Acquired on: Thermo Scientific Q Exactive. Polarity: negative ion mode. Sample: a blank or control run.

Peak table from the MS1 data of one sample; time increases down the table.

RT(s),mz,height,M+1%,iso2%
459,839.669,5.2e4,-,-
460,516.657,4.4e5,-,-
460,552.658,4.2e5,-,-
460,445.987,4.1e5,-,-
460,496.993,3.7e5,24,-
460,551.327,3.4e5,-,-
460,466.983,3.3e5,-,-
460,443.990,3.0e5,-,-
460,479.990,2.6e5,-,-
460,410.651,2.3e5,-,-
460,482.653,2.2e5,-,-
460,659.331,2.2e5,-,-
460,406.990,2.2e5,-,-
460,554.655,2.1e5,-,-
460,518.654,2.1e5,96,-
460,782.339,1.8e5,-,-
460,604.331,1.5e5,-,-
460,836.507,1.4e5,-,-
460,835.009,1.2e5,-,-
460,834.011,1.2e5,-,-
460,586.662,1.1e5,-,-
460,498.657,1.0e5,-,-
460,247.980,9.6e4,-,-
460,679.661,9.1e4,-,-
460,355.484,8.9e4,-,-
460,231.953,8.5e4,-,-
460,870.676,8.5e4,-,-
460,877.757,6.8e4,-,-
460,891.506,6.4e4,-,-
460,837.754,6.3e4,-,-
460,352.989,3.7e5,-,-
460,426.322,3.5e5,-,-
460,515.326,3.2e5,-,-
460,480.656,2.8e5,-,-
460,836.673,2.8e5,116,-
460,783.670,2.6e5,-,-
460,837.505,1.9e5,-,-
460,838.504,1.8e5,58,-
460,413.980,1.7e5,-,-
460,386.480,1.6e5,-,-
460,729.336,1.5e5,30,-
460,102.019,1.2e5,-,-
460,502.318,1.2e5,-,-
460,675.001,1.1e5,-,-
460,804.666,9.2e4,-,-
460,463.487,9.0e4,-,-
460,841.333,8.0e4,-,-
460,379.490,8.0e4,-,-
460,693.002,7.3e4,-,-
460,980.011,7.1e4,-,-
460,229.955,6.2e4,-,-
460,497.325,5.9e4,-,-
460,662.658,5.7e4,-,-
460,821.002,5.5e4,-,-
460,164.012,4.9e4,-,-
460,146.967,4.2e5,-,-
460,446.652,3.2e5,-,-
460,108.029,2.8e5,-,-
460,274.482,2.7e5,-,-
460,359.978,2.2e5,-,-
460,158.082,1.5e5,-,-
460,159.085,1.4e5,-,-
460,624.994,1.4e5,-,-
460,176.952,1.3e5,-,-
460,781.674,1.1e5,-,-
460,77.015,1.1e5,-,-
460,249.977,1.0e5,-,-
460,978.680,8.3e4,-,-
460,819.671,8.2e4,-,-
460,625.326,7.9e4,-,-
460,103.023,7.7e4,-,-
460,411.483,5.5e4,-,-
460,929.006,5.2e4,-,-
460,334.475,5.0e4,-,-
460,306.974,4.8e4,-,-
461,144.030,2.6e5,-,-
461,123.048,2.0e5,-,-
461,764.672,1.5e5,-,-
461,196.063,9.6e4,-,-
461,387.477,6.2e4,-,-
461,600.490,5.0e4,-,-
461,676.998,2.1e5,-,-
461,499.323,1.2e5,-,-
461,892.005,1.0e5,-,-
461,783.337,5.0e4,-,-
461,383.983,4.7e4,-,-
461,533.659,1.1e5,-,-
461,747.668,7.3e4,-,-
461,946.674,5.4e4,-,-
461,515.658,4.5e4,-,-
462,500.987,3.8e5,-,-
462,173.081,5.2e4,-,-
462,982.008,5.0e4,-,-
462,110.917,4.4e5,-,-
462,766.003,1.7e5,-,-
462,872.673,1.4e5,-,-
462,112.999,1.3e5,-,-
462,656.667,8.7e4,-,-
462,769.331,7.9e4,-,-
462,180.946,7.6e4,-,-
462,448.649,6.4e4,-,-
462,233.949,6.4e4,-,-
462,142.051,4.6e4,-,-
462,605.661,1.8e5,-,-
462,587.327,1.5e5,-,-
462,142.918,1.2e5,-,-
462,70.926,1.2e5,-,-
462,195.888,8.7e4,-,-
462,248.034,8.1e4,-,-
462,146.045,7.8e4,-,-
462,891.006,7.2e4,-,-
462,89.942,7.1e4,-,-
462,187.097,6.2e4,-,-
462,358.479,6.0e4,-,-
462,197.883,4.2e4,-,-
462,144.913,4.0e4,-,-
463,380.489,2.8e5,-,-
463,604.996,1.6e5,-,-
463,732.663,1.3e5,-,-
463,465.651,1.1e5,-,-
463,489.988,6.6e4,-,-
463,382.984,5.7e4,-,-
463,677.996,5.5e4,-,-
463,787.664,5.0e4,-,-
463,750.331,4.9e4,-,-
463,428.651,4.8e4,-,-
463,552.991,4.7e4,-,-
463,392.318,1.5e5,-,-
463,696.330,1.4e5,-,-
463,840.667,1.3e5,-,-
463,800.006,1.2e5,-,-
463,499.988,1.0e5,-,-
463,370.000,8.1e4,-,-
463,390.320,7.7e4,-,-
463,837.257,5.7e4,-,-
463,369.001,5.3e4,-,-
463,942.680,5.0e4,-,-
463,638.335,4.3e4,-,-
463,121.033,4.2e4,-,-
463,698.327,5.6e4,-,-
464,749.666,8.3e4,-,-
464,446.320,5.7e4,-,-
464,747.003,4.7e4,-,-
464,88.004,2.1e5,-,-
464,141.030,1.1e5,-,-
464,70.965,1.0e5,-,-
464,143.028,1.0e5,-,-
464,733.995,5.5e4,-,-
464,928.339,5.4e4,-,-
464,436.986,4.5e4,-,-
465,183.999,9.7e4,-,-
465,943.012,7.4e4,-,-
465,145.025,5.1e4,-,-
465,173.081,4.7e4,-,-
465,198.062,4.2e4,-,-
465,100.040,1.1e5,-,-
465,140.923,8.2e4,-,-
465,620.999,4.3e4,-,-
466,144.066,7.5e4,-,-
466,319.241,5.6e4,-,-
466,500.655,4.9e4,-,-
466,208.065,1.3e5,-,-
466,142.919,8.4e4,-,-
466,70.927,8.3e4,-,-
466,87.946,6.1e4,-,-
466,72.923,6.0e4,-,-
466,330.013,5.4e4,-,-
466,494.483,5.1e4,-,-
466,332.011,4.7e4,-,-
466,371.996,3.9e4,-,-
466,837.671,3.9e4,-,-
466,341.501,3.8e4,-,-
466,342.499,7.2e4,-,-
466,370.998,6.0e4,-,-
466,351.993,4.6e4,-,-
466,199.954,3.6e4,-,-
466,478.003,3.6e4,-,-
467,173.001,4.3e4,-,-
467,396.501,3.6e4,-,-
467,198.954,2.9e5,-,-
467,349.996,8.0e4,-,-
467,241.125,6.2e4,-,-
467,350.994,5.5e4,-,-
467,257.924,4.6e4,-,-
467,258.921,1.6e5,-,-
467,197.958,7.5e4,-,-
467,292.003,3.8e4,-,-
468,232.924,6.1e4,-,-
468,200.931,4.6e4,-,-
468,237.002,7.7e4,-,-
468,235.005,6.1e4,-,-
468,300.968,3.7e4,-,-
468,96.922,1.3e5,-,-
468,145.050,1.3e5,-,-
468,276.931,1.0e5,-,-
468,290.006,4.6e4,-,-
469,252.941,9.5e4,-,-
469,182.002,9.3e4,-,-
469,330.919,2.5e5,26,47
469,92.034,9.0e4,-,-
